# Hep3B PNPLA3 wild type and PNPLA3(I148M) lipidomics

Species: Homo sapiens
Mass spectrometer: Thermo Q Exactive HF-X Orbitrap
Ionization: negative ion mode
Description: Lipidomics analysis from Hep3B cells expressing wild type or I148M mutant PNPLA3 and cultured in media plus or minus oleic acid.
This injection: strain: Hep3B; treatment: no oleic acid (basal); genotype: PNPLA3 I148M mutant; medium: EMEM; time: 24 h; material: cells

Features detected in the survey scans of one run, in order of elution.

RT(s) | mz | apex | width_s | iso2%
961 | 863.6469 | 5.5e4 | 22 | -
961 | 902.6565 | 3.8e4 | 12 | -
961 | 888.6615 | 1.4e5 | 21 | -
961 | 1029.6051 | 6.5e4 | 20 | -
961 | 821.6312 | 6.4e4 | 20 | -
961 | 723.4978 | 4.8e4 | 14 | -
961 | 295.2277 | 4.6e4 | 31 | -
961 | 530.3100 | 4.2e4 | 19 | -
961 | 856.6075 | 4.0e4 | 7 | -
962 | 945.6397 | 4.5e4 | 16 | -
963 | 894.6604 | 1.6e5 | 21 | -
963 | 708.5773 | 1.1e5 | 12 | -
963 | 275.0764 | 4.9e4 | 27 | -
963 | 742.5750 | 4.3e4 | 16 | -
963 | 876.6380 | 4.2e4 | 11 | -
964 | 710.6274 | 2.3e5 | 5 | -
964 | 918.6229 | 2.2e5 | 12 | -
964 | 640.5888 | 1.3e5 | 6 | -
964 | 961.6192 | 1.0e5 | 16 | -
965 | 778.6169 | 2.7e5 | 6 | -
965 | 883.6917 | 2.7e5 | 21 | -
965 | 967.6350 | 2.2e5 | 20 | -
965 | 1035.6228 | 1.1e5 | 20 | -
965 | 867.5926 | 8.3e4 | 11 | -
965 | 954.6420 | 7.6e4 | 23 | -
965 | 1103.6098 | 5.8e4 | 22 | -
966 | 831.7531 | 6.7e4 | 8 | -
966 | 1277.8442 | 6.4e4 | 9 | -
966 | 934.5768 | 6.0e4 | 12 | -
967 | 455.4106 | 5.1e4 | 40 | -
967 | 934.6552 | 4.4e4 | 11 | -
967 | 645.4487 | 3.9e4 | 38 | -
968 | 760.6081 | 1.4e5 | 5 | -
968 | 692.6193 | 1.0e5 | 5 | -
968 | 786.6020 | 7.0e4 | 9 | -
968 | 1538.3520 | 5.4e4 | 4 | -
968 | 1373.8428 | 5.3e4 | 5 | -
968 | 1470.3641 | 4.4e4 | 4 | -
968 | 229.1443 | 4.2e4 | 18 | -
968 | 1055.7319 | 4.2e4 | 9 | -
